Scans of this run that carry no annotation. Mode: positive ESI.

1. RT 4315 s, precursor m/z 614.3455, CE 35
m/z	intensity [%]
596.4688	100
595.5620	70
585.5525	31
582.2094	16
578.0287	18
576.1810	14
571.7382	17
568.1631	44
567.4791	45
554.4210	14
551.5104	29
540.2040	33
534.5900	25
527.8486	15
526.2913	18
522.1301	14
521.3217	11
517.3632	36
516.1249	12
498.6646	24
492.6580	16
489.5978	16
477.2411	10
467.3802	19
464.1445	12
450.0917	14
403.3113	24
401.0632	12
398.1102	11
396.3832	16
395.2035	20
380.8187	14
284.2836	17
258.3141	11
220.8881	11
177.8523	11

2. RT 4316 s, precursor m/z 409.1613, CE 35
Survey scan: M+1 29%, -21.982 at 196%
m/z	intensity [%]
399.9647	4
392.6965	2
391.3997	52
390.4134	100
386.1727	2
382.2674	2
380.3399	3
379.3278	2
373.4407	2
372.4417	9
368.1107	5
367.4188	7
363.1982	6
353.3993	3
351.2927	6
349.9986	3
349.0677	11
340.9207	2
321.2941	5
315.1991	8
307.2477	6
291.2413	2
290.2943	6
289.2103	77
282.3268	2
279.9618	5
279.2890	2
269.1536	4
238.0780	3
237.2033	6
229.2327	3
218.1763	2
209.1808	2
193.1324	2
191.8208	3
159.0652	2

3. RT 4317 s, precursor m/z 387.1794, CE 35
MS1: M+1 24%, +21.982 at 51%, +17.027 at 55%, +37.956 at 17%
m/z	intensity [%]
371.3075	6
370.3568	45
368.8734	9
367.2848	5
365.2916	20
360.9749	6
346.9160	12
329.6731	3
325.9904	5
286.2358	4
282.0865	100
280.9490	35
266.1028	30
265.0950	14
264.1061	36
263.2104	36
262.0993	3
254.8067	3
245.1336	9
233.9812	10
233.1115	13
231.1914	4
223.9571	7
221.0583	5
203.0340	4
174.1749	6
153.1485	5
138.9931	5
136.9852	6
128.9589	9
128.0675	12
127.0287	44
119.9848	9
119.0687	19
111.1105	3
110.0922	3

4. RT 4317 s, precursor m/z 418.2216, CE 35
m/z	intensity [%]
399.3946	2
387.1440	100
369.3366	4
281.1207	5
267.1529	3
264.9877	2
263.0789	3
127.0589	1

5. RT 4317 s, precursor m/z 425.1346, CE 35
m/z	intensity [%]
417.1412	3
414.9627	3
407.2607	100
406.4873	49
405.0779	7
402.0923	8
399.4563	7
397.8603	6
396.4355	2
389.2103	17
388.1186	5
384.0518	17
381.0678	5
379.4413	5
378.2203	8
375.1741	4
365.3173	22
364.4051	11
341.3598	3
338.7748	6
337.1786	3
317.2240	3
311.3432	3
305.1733	13
293.0027	2
292.0875	4
284.1442	11
267.1220	5
266.1122	3
257.1134	4
232.0482	4
227.8629	3
225.0414	7
220.9447	3
186.0756	4
152.9712	3

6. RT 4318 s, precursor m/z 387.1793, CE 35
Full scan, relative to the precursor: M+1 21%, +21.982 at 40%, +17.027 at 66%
m/z	intensity [%]
371.3467	5
370.2716	42
351.8216	5
347.9614	7
346.8100	3
342.3050	12
341.0663	8
334.3194	3
329.7375	5
316.0039	8
312.0887	3
299.0724	5
282.0862	100
281.1924	72
266.1696	41
265.1144	14
264.1594	49
263.0779	28
254.9901	3
246.1686	29
245.1743	6
234.1327	7
233.0383	17
216.2089	7
214.9395	7
206.1119	4
203.9653	14
157.1828	6
145.9491	14
144.8623	11
138.0821	6
137.0169	8
128.0280	17
126.8844	67
119.9937	22
118.9780	36

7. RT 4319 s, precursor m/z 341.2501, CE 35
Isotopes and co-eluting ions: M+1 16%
m/z	intensity [%]
323.2802	100
305.2995	3
299.3030	2
247.2787	6
245.2640	1
231.1020	2
217.1130	2
205.2134	1
187.0839	1
175.0807	1
163.1451	1
160.9761	1
149.1449	3
147.0027	2
135.0900	5
123.1366	1
121.0627	3
109.1318	2
107.0817	1

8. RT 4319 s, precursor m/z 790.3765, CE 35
m/z	intensity [%]
781.5499	61
774.9410	6
772.6445	49
771.7969	100
770.6987	22
765.4246	15
745.9288	15
743.8745	45
710.0060	21
700.7498	15
675.2264	69
663.0657	39
655.3594	54
629.2491	57
609.5913	6
607.8843	68
597.3043	10
588.3331	10
540.6616	19
534.1093	24
521.3895	8
501.7521	13
437.0096	20
411.4086	45

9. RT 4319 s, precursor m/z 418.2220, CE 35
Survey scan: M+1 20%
m/z	intensity [%]
400.3279	3
399.3593	3
397.3298	1
387.1596	100
369.2827	5
355.3033	2
337.2055	1
281.0008	10
266.9898	6
265.2627	3
263.0143	1

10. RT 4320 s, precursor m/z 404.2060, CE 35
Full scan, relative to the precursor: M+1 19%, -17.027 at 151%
m/z	intensity [%]
389.3777	1
388.2583	100
386.3037	2
380.1794	4
370.1852	1
369.3411	5
367.9781	1
362.2903	2
360.2361	2
356.3561	6
355.2258	3
347.2198	2
342.3085	2
335.2949	1
333.7622	1
283.8794	2
282.9338	1
278.8486	1
226.0578	1
195.1196	2
172.9866	2
154.9170	3
153.1414	1
137.1802	2
119.0844	2

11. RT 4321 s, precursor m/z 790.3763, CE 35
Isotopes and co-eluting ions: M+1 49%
m/z	intensity [%]
781.8532	16
780.9352	82
774.4127	9
773.7543	12
772.6259	89
771.5214	100
761.8438	32
757.6827	23
743.8416	9
733.9702	44
729.5756	17
707.8341	75
694.0610	43
670.5889	13
655.8570	23
642.3779	14
580.4759	10
547.0126	30
519.8129	45
499.5701	44
321.2999	7

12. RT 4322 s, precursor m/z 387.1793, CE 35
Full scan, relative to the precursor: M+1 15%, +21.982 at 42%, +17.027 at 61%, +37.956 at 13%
m/z	intensity [%]
373.1298	4
371.1722	8
370.2647	49
369.3931	19
366.1567	7
360.7305	6
341.3940	6
332.2474	4
326.3416	5
315.1355	7
289.1826	9
282.1833	96
281.0673	100
266.1665	31
265.1003	46
264.0864	52
262.9483	59
246.0501	14
244.9819	13
234.1244	16
233.1531	24
224.1997	6
204.0884	5
203.0424	6
193.0635	5
185.1244	4
172.9523	9
157.0908	5
146.0354	6
145.0782	10
138.0945	5
137.0020	14
127.9411	20
126.9356	71
120.0792	12
118.9536	42

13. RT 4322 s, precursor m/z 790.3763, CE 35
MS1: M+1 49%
m/z	intensity [%]
773.3774	100
772.1403	3
760.5001	13
754.1727	3
748.9898	5
748.2051	4
745.0062	22
741.1575	6
733.5859	11
731.9948	9
726.9657	6
721.4866	11
693.2651	8
690.2600	16
647.2994	15
643.4692	18
599.0757	8
592.8076	8
527.8257	22
507.8248	6
503.1997	8
499.1761	15
465.2249	4
352.3640	9
282.1675	2

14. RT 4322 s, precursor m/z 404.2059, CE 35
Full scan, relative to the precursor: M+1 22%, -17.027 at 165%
m/z	intensity [%]
398.2625	2
395.6514	2
388.1113	100
387.0621	21
370.4068	3
364.4091	2
363.7552	4
360.9812	1
359.1020	3
355.1589	1
344.8740	2
341.2732	3
338.2973	2
317.3257	2
271.2252	1
197.1693	1
154.9674	2
134.0246	1
133.0345	1

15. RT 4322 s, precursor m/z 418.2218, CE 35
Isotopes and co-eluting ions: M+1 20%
m/z	intensity [%]
401.2025	2
400.3680	4
399.4406	2
387.2177	100
369.1226	5
355.3585	1
281.1292	9
267.1443	3
265.1278	1
263.2476	1
127.0435	1

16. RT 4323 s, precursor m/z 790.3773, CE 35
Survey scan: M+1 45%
m/z	intensity [%]
781.5257	76
772.7421	74
771.9401	90
771.1736	62
766.5712	71
762.4425	14
753.7299	27
752.5679	23
747.5982	21
736.0412	36
730.1870	25
690.0196	19
681.3685	100
671.5023	33
670.8882	27
669.5053	29
666.3012	49
629.5621	8
608.8313	15
591.4719	13
566.4153	9
537.6494	13
530.1143	16
395.3838	25
361.0509	22
351.3183	35

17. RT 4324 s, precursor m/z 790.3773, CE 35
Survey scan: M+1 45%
m/z	intensity [%]
786.2653	13
773.5482	100
770.9259	22
763.9789	26
761.5754	12
760.5577	31
749.9432	14
745.0779	7
737.5916	10
730.6323	5
723.0867	62
708.9550	26
707.0184	7
701.2930	29
695.7379	36
691.3153	4
679.0969	5
671.5345	25
661.0798	8
648.8211	13
635.1751	13
605.2292	17
587.0110	4
567.9263	13
547.5648	5
533.5664	24
522.3226	4
515.3919	13
478.6963	18
432.3331	8
352.2801	7
271.2162	16

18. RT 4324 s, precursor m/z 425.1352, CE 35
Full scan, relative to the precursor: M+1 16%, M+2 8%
m/z	intensity [%]
416.4356	6
407.3304	78
406.4981	100
404.2176	16
396.9775	12
383.9612	12
381.1985	25
380.1684	18
379.1919	8
367.3040	18
366.1007	8
365.2886	51
363.7805	8
350.1748	6
341.3601	7
331.2966	9
321.3777	10
311.2978	16
288.8737	7
285.1346	10
279.3386	10
266.0534	10
263.0821	10
253.2858	9
250.8694	8
248.9786	12
239.2204	6
237.2093	10
235.0917	8
221.2167	8
209.1559	7
207.0240	6
183.0151	6
177.1700	7
158.9081	8
155.9981	6

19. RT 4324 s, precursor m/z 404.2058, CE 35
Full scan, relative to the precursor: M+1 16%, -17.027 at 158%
m/z	intensity [%]
396.3593	2
388.1974	100
387.4107	36
382.2608	1
377.1648	1
370.3492	1
363.9744	1
358.3096	1
355.4234	2
351.3776	2
347.3610	2
341.3938	3
337.3126	1
317.2041	2
293.2494	2
283.1874	1
277.2278	2
155.0221	3

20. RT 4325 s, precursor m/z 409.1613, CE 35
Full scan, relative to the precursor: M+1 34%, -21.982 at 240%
m/z	intensity [%]
401.4062	3
400.6804	1
395.1577	2
392.4602	32
391.3608	45
382.8811	2
382.2339	1
381.3135	2
380.0922	2
379.2158	16
374.3726	2
369.1315	4
365.0728	2
363.7983	2
362.0805	1
355.2829	2
349.0309	6
340.2299	1
331.0168	2
315.1393	3
310.2734	1
305.1479	2
291.1113	2
290.2502	26
289.1589	100
283.8826	3
277.1840	2
266.7515	2
245.0826	1
237.1867	3
230.1992	1
227.9536	1
227.0342	1
219.2779	1
213.1794	1
202.9853	2

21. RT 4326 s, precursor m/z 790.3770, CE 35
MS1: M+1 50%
m/z	intensity [%]
778.9868	100
773.6491	9
772.8809	88
762.0919	42
755.3323	35
748.6191	25
745.1636	27
744.2239	22
743.3210	11
728.0536	39
723.2713	49
709.5052	27
682.7952	51
677.4531	13
661.1592	65
640.3506	13
624.7700	64
614.5327	15
584.3829	6
581.2389	48
535.4970	7
530.5204	28
465.6986	24
448.1611	26
437.3578	21
353.3331	26
329.3033	10

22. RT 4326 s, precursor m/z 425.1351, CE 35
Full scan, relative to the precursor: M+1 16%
m/z	intensity [%]
416.4526	9
408.3168	8
407.3184	100
406.4842	52
404.2121	10
396.8648	5
394.8751	9
387.0429	5
383.9450	12
379.2646	19
367.2491	4
366.2917	15
365.3058	39
364.3150	5
361.4108	14
358.0251	6
349.7688	7
347.2992	7
335.7622	6
321.3832	8
312.8733	5
311.2859	5
307.3492	7
275.2899	4
270.2769	6
263.2105	8
252.8450	4
251.0991	4
249.1392	8
237.2758	7
211.1388	5
207.0763	3
201.0538	9
193.2440	9
176.1490	7
146.9682	3

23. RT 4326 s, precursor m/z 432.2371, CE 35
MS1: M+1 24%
m/z	intensity [%]
415.2953	1
414.4813	2
413.4384	5
387.1382	100
385.3968	2
369.2312	7
281.0858	8
266.9776	6
265.2299	2
263.1624	3
127.0152	1

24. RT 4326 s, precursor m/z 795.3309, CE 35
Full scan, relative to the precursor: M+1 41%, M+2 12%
m/z	intensity [%]
793.6584	11
777.5507	3
776.6521	31
774.5737	6
768.1156	4
767.3854	8
765.2216	13
764.2612	20
759.4793	15
758.5630	15
757.8428	8
749.0790	36
742.1180	4
734.8791	25
730.7018	5
725.1234	9
722.4969	6
717.2421	28
715.4435	4
696.6513	10
687.9151	14
686.2138	5
654.1517	10
624.8030	7
622.4028	3
610.7661	4
603.8305	7
546.8875	6
506.4605	19
487.2208	3
409.4015	100
408.8015	3
389.3920	11
293.1999	3
283.2412	3

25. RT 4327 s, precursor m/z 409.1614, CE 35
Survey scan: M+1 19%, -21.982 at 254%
m/z	intensity [%]
400.8431	3
398.0761	2
393.4638	2
392.4519	17
380.2969	1
379.2554	7
351.3885	3
332.1872	1
331.2314	3
327.3251	2
310.3262	2
291.2347	4
290.2250	33
289.1505	100
282.2972	2
277.0817	1
275.3349	1
273.2259	1
272.0118	3
269.2355	3
267.1759	2
251.0222	3
239.1683	1
229.1371	2
216.9910	3
215.1095	2

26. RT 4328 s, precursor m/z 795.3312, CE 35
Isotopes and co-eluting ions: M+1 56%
m/z	intensity [%]
793.6995	5
789.3452	7
777.3878	14
776.6448	1
759.7106	3
757.3743	6
751.4023	2
750.6843	2
749.3434	6
744.6146	2
739.5975	9
735.7390	12
720.8555	6
705.4665	4
700.9999	10
675.7004	6
674.8452	1
564.2074	11
551.5732	2
550.5325	8
517.0715	4
409.3536	100
404.3259	5
292.2046	5

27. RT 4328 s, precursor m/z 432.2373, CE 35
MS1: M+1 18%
m/z	intensity [%]
415.1473	2
414.1944	4
413.4565	4
387.2202	100
369.3128	7
281.1399	9
267.1312	4
265.1829	2
263.1411	3
233.0510	1

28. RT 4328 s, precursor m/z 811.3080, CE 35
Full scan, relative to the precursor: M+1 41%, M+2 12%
m/z	intensity [%]
793.8856	18
776.1660	53
774.7459	36
765.1411	59
759.3342	11
757.1451	33
750.6619	100
747.4458	48
739.3397	49
711.1334	51
697.3686	53
690.7143	50
683.9771	92
620.0957	85
591.8885	26
581.5250	34
567.9190	26
369.1494	67
263.2889	80

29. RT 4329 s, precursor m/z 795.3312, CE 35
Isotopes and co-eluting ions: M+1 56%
m/z	intensity [%]
788.2791	21
786.9048	100
778.5693	66
777.5769	20
775.6046	81
759.4745	64
757.8945	18
756.9257	21
752.3626	48
750.2949	41
749.5496	78
667.5615	18
657.7209	37
630.1566	44
621.9540	34
568.6242	21
566.3619	19
564.5245	41
503.5055	49
500.2338	22
481.3616	14
466.0918	8
410.3083	30
409.1935	82
407.3839	13
265.2895	9

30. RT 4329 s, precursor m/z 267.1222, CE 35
m/z	intensity [%]
250.9288	2
249.1074	12
239.1008	2
231.1519	1
226.0136	2
209.1554	2
196.9938	1
183.1424	1
175.0547	1
146.9900	31
129.0070	18
120.9705	100
110.9848	9
105.0031	31
103.0495	2
93.0527	8
90.9740	4
80.9332	5
77.0304	1

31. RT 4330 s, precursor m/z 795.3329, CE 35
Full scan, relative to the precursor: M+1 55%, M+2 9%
m/z	intensity [%]
786.7686	5
779.7698	7
778.2322	3
777.3332	19
776.1889	23
771.0024	2
769.7379	10
767.9335	20
759.3536	5
753.4642	12
749.1771	7
735.2509	6
733.5497	21
732.5792	5
712.1987	10
701.6353	13
699.0181	8
692.5079	8
675.0255	4
673.6665	9
666.2110	15
658.8977	5
631.8134	7
624.5388	10
620.5449	36
605.6642	4
595.2237	9
525.0761	9
483.3939	5
409.4589	100
349.1347	10
265.1499	3

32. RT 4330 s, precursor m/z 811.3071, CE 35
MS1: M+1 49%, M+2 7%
m/z	intensity [%]
806.7842	49
794.3450	100
793.6508	43
792.7883	13
777.3851	45
772.9116	16
771.7310	15
766.8715	10
765.4559	12
756.7701	71
754.7438	19
739.4916	26
737.5855	14
719.4404	21
675.2816	23
639.6002	72
596.9765	9
594.4636	8
566.0836	19
483.4064	15
428.2831	13

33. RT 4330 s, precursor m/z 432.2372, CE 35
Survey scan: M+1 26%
m/z	intensity [%]
414.3032	4
413.2701	3
387.1835	100
369.2312	5
281.0740	8
267.0650	5
265.1093	2
263.1071	3
146.9961	2
127.0467	2

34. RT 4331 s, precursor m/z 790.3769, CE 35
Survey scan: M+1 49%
m/z	intensity [%]
777.2888	40
774.8129	39
774.0067	100
756.0468	60
751.4564	68
748.9570	40
747.3708	16
746.0300	9
745.3787	16
731.0515	17
726.1376	46
700.5056	35
679.5941	16
634.2051	10
621.7294	12
603.8903	16
597.9227	44
584.2438	14
544.0388	8
541.7274	8
521.6180	31
507.4062	13
506.1566	22
503.0246	38
491.5802	14
375.9601	32
369.2072	16
313.1055	34

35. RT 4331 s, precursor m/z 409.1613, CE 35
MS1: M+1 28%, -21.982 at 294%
m/z	intensity [%]
392.3595	18
391.3340	22
382.4655	1
380.3415	5
379.2117	2
373.7965	1
369.2045	2
364.2880	2
359.9579	1
355.3408	2
349.3925	6
324.3729	1
312.7203	1
290.2578	19
289.2029	100
284.7501	2
277.2084	1
268.9519	1
237.2368	2
229.0428	4
228.0286	1
191.1962	1
175.1514	1
170.1335	1
134.0889	1

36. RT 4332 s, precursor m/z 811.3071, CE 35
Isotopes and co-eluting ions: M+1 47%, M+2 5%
m/z	intensity [%]
802.4234	41
793.4898	80
792.6585	100
781.2443	12
775.6473	31
765.1191	22
756.4887	15
740.0135	27
691.0251	7
676.1640	40
671.3187	5
665.2759	16
636.3685	10
630.8727	4
568.1926	5
557.2421	8
549.4039	11
525.4173	10
501.3259	6
499.2914	12
498.5058	26
402.4166	6
310.8857	21

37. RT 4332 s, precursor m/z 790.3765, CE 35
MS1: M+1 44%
m/z	intensity [%]
775.3305	18
774.5226	78
772.3987	34
771.7612	23
769.1551	55
765.8321	42
756.3311	100
736.0889	18
729.4155	52
721.8682	15
717.7280	23
694.9485	14
686.6415	28
682.1151	9
652.4705	5
642.4488	46
633.8806	23
591.2230	10
521.4138	21
495.1534	13
460.2355	16
435.4075	38
291.1262	10

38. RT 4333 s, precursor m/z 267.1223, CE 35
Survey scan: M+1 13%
m/z	intensity [%]
249.2106	5
239.1946	1
231.1038	1
226.0801	1
209.1094	1
175.0931	2
169.0660	2
146.9953	27
128.9828	26
123.0765	1
120.9830	100
111.0336	8
105.0060	28
103.0288	2
99.0566	2
93.0002	9
90.9788	3
84.9513	1
83.1142	2
81.0068	5
76.9868	2

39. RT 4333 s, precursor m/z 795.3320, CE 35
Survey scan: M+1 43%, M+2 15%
m/z	intensity [%]
779.8101	18
778.4658	49
764.9205	17
760.1805	9
759.5026	4
740.8046	24
700.4642	14
695.0750	4
692.5903	14
666.7270	7
638.1227	3
612.0705	8
547.2980	16
488.5722	6
447.2197	11
439.6943	8
410.3195	100
409.3843	58
306.8375	3

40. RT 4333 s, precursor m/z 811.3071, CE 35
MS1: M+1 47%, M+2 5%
m/z	intensity [%]
807.8647	14
802.6878	9
794.4584	100
793.8234	36
792.9844	48
776.1123	73
766.2030	18
752.3386	33
701.8957	31
698.4167	38
694.8530	31
687.8124	4
674.6060	10
609.2847	16
603.4614	18
582.3452	21
580.6356	39
574.0712	14
545.2291	14
507.5651	16
463.2364	35
275.0549	6

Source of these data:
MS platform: LTQ-FT (Thermo Fisher Scientific)
Sample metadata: blank or medium control
Title: LC-MS analysis of parsley
Repository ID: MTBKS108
